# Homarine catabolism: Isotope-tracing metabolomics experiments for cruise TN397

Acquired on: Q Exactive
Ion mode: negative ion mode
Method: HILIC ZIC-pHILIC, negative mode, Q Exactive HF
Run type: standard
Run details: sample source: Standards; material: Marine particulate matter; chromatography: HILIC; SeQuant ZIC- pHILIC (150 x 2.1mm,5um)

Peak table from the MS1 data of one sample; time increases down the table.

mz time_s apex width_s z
229.0717 129 1.8e5 7 -
96.0444 129 5.8e4 5 -
271.0828 130 2.1e5 6 -
137.0711 130 5.6e4 5 -
114.9351 131 9.8e4 5 -
112.0394 131 7.5e4 28 -
148.0111 132 9.0e4 4 -
93.0276 132 6.2e4 7 -
99.0440 132 5.2e4 5 -
206.0820 133 2.1e5 6 -
135.0442 133 1.4e5 7 -
114.0551 134 7.6e4 7 -
151.0507 134 6.6e4 19 -
61.0272 135 1.6e5 18 -
154.0866 135 1.1e5 31 -
126.0663 135 6.8e4 12 -
193.0728 135 5.6e4 22 -
71.0127 136 4.8e5 6 -
114.9353 136 1.6e5 6 -
61.0360 136 1.4e5 10 -
171.1385 136 1.2e5 16 -
121.0591 136 7.9e4 15 -
61.1154 136 3.7e5 12 -
277.0682 136 3.3e5 4 -
143.0705 136 2.9e5 6 -
269.0672 136 2.9e5 6 -
117.0547 136 2.1e5 3 -
117.0183 136 1.8e5 7 -
214.0806 136 1.7e5 7 -
115.0391 137 4.4e5 7 -
150.0265 137 2.6e5 5 -
160.0621 137 2.3e5 6 -
202.0732 137 2.2e5 30 -
94.0400 137 2.0e5 6 -
114.0187 137 1.9e5 11 -
216.0890 137 1.8e5 11 -
179.0569 137 1.6e5 6 -
140.0457 137 1.5e5 7 -
139.0505 137 1.2e5 11 -
122.0714 137 1.2e5 41 -
143.0352 137 8.3e4 16 -
123.0190 137 7.8e4 6 -
129.0912 138 1.4e5 21 -
88.9870 139 7.6e4 17 -
169.0976 140 2.1e5 30 -
176.0573 140 6.7e4 11 -
103.0026 140 6.1e4 4 -
165.0406 140 5.3e4 11 -
199.1702 141 6.9e4 42 -
116.0344 141 6.1e4 13 -
191.0570 142 4.2e4 8 -
116.9275 143 5.2e5 5 -
173.0457 143 1.8e5 8 -
117.0911 143 7.6e4 64 -
187.0982 143 4.2e4 5 -
221.1546 144 4.4e4 5 -
61.0044 145 9.2e4 11 -
168.0495 146 1.3e5 63 -
117.9277 146 8.6e4 28 -
138.0288 146 5.9e4 6 -
237.0892 146 4.2e4 9 -
213.0893 147 1.2e5 5 -
228.0889 147 8.8e4 19 -
135.9701 147 7.4e4 10 -
61.0015 148 4.2e5 6 -
169.0514 148 5.7e4 26 -
172.0704 148 8.2e4 11 -
128.0344 148 7.3e4 46 -
200.0575 148 6.5e4 11 -
134.8938 149 9.4e4 23 -
164.0653 150 4.3e4 7 -
293.1768 151 6.0e4 17 -
114.0551 153 4.9e4 7 -
79.0290 154 1.4e5 6 -
114.9352 154 1.1e5 17 -
68.0243 154 8.6e4 17 -
134.0589 154 8.0e4 16 -
187.0734 154 7.6e4 27 -
138.0300 154 7.3e4 33 -
146.0465 154 7.2e4 19 -
101.0346 154 6.1e4 17 -
157.0116 154 6.1e4 19 -
164.0459 154 6.0e4 15 -
115.0503 154 5.4e4 7 -
191.0569 154 4.9e4 5 -
91.0390 155 5.7e4 5 -
100.0111 156 1.3e5 16 -
213.0891 156 1.1e5 5 -
80.0107 156 5.4e4 28 -
151.0505 157 5.6e4 8 -
170.0467 158 6.3e4 5 -
203.0935 159 8.4e4 34 -
82.9599 160 7.3e4 88 -
237.0894 160 6.0e4 12 -
283.6377 160 4.4e4 29 -
171.1021 160 4.0e4 14 -
61.0168 160 1.3e5 7 -
228.0698 160 6.3e4 35 -
146.0240 162 5.6e4 10 -
93.0196 162 5.4e4 11 -
149.0825 162 4.4e4 35 -
339.9046 163 5.0e4 8 -
151.0393 164 4.1e4 6 -
114.9352 165 1.5e5 8 -
119.0354 165 7.2e4 7 -
80.0243 165 7.0e4 30 -
239.1133 165 4.9e4 5 -
213.0738 166 1.3e5 9 -
221.1548 166 5.0e4 16 -
337.9066 167 1.0e5 18 -
116.9335 167 7.7e4 34 -
117.0547 168 4.9e5 21 1
285.0732 169 7.5e4 35 -
61.0012 170 4.8e5 3 -
155.0356 170 7.8e4 31 -
242.0866 170 7.3e4 26 -
117.0199 171 1.1e5 5 -
213.0894 171 1.0e5 6 -
147.0304 171 8.8e4 37 -
94.0036 171 7.0e4 12 -
228.0890 171 6.4e4 8 -
159.0304 171 5.9e4 11 -
136.9475 171 5.8e4 15 -
132.0195 171 4.9e4 11 -
148.0694 171 4.6e4 20 -
108.0445 171 4.0e4 17 -
122.0349 172 3.6e5 4 -
126.0380 172 1.6e5 18 -
227.1049 172 5.0e4 5 -
76.9869 173 4.3e5 6 -
277.0600 173 9.1e4 38 -
61.0096 173 5.9e4 9 -
90.9703 173 5.5e4 11 -
134.0545 173 5.1e4 11 -
263.0656 174 6.8e4 9 -
99.0440 174 5.3e4 8 -
61.0170 175 1.4e5 3 -
61.0276 175 7.9e4 6 -
151.0394 176 5.9e4 11 -
139.9373 177 8.8e4 113 -
88.0029 177 7.1e4 43 -
304.0792 178 3.2e5 33 -
114.9353 178 1.2e5 20 -
61.0361 178 8.7e4 14 -
129.0300 179 4.4e4 9 -
109.9410 180 8.7e4 93 -
293.1765 180 6.1e4 20 -
187.0983 180 4.8e4 10 -
473.2835 180 4.4e4 10 -
147.0305 181 7.3e4 14 -
143.0706 181 5.6e4 32 -
201.0891 182 7.9e4 24 -
263.0657 182 5.3e4 12 -
227.1050 183 4.4e4 8 -
137.0541 183 4.2e4 8 -
119.0241 184 1.5e5 47 -
117.0189 184 1.2e5 13 -
137.0712 184 9.2e4 33 -
178.0616 184 6.1e4 5 -
158.0353 184 5.1e4 9 -
164.0654 184 5.0e4 16 -
97.0033 184 4.0e4 8 -
165.0407 186 4.7e4 15 -
80.0243 187 7.3e4 25 -
229.0844 187 7.0e4 10 -
101.0346 187 6.8e4 44 -
154.0615 187 5.8e4 9 -
93.0188 187 4.4e4 6 -
146.0239 188 4.0e4 12 -
61.0037 189 1.0e5 32 -
178.0729 189 5.9e4 10 -
164.0571 189 5.7e4 11 -
123.0302 189 5.5e4 13 -
123.9963 189 4.2e4 15 -
113.0598 190 1.2e5 57 -
61.0271 190 9.7e4 9 -
137.0460 190 9.6e4 11 -
82.0480 190 5.2e4 8 -
61.0101 190 5.7e4 11 -
191.0571 190 5.3e4 25 -
110.0713 190 4.7e4 8 -
115.0503 191 7.7e4 49 -
100.0030 191 5.6e4 15 -
85.0032 192 7.4e4 32 -
119.0354 192 6.4e4 14 -
61.0168 193 1.5e5 12 -
94.0036 193 1.1e5 21 -
68.0243 193 8.4e4 31 -
121.0591 193 8.1e4 25 -
132.0381 194 5.9e4 15 -
94.0368 194 4.3e4 5 -
114.9352 195 1.0e5 13 -
61.0270 195 9.6e4 23 -
125.0711 195 6.6e4 39 -
107.0604 195 6.2e4 11 -
172.0704 195 4.9e4 16 -
95.9750 195 4.6e4 9 -
93.0277 197 9.1e4 22 -
96.0193 197 6.1e4 6 -
239.1402 198 6.4e4 25 -
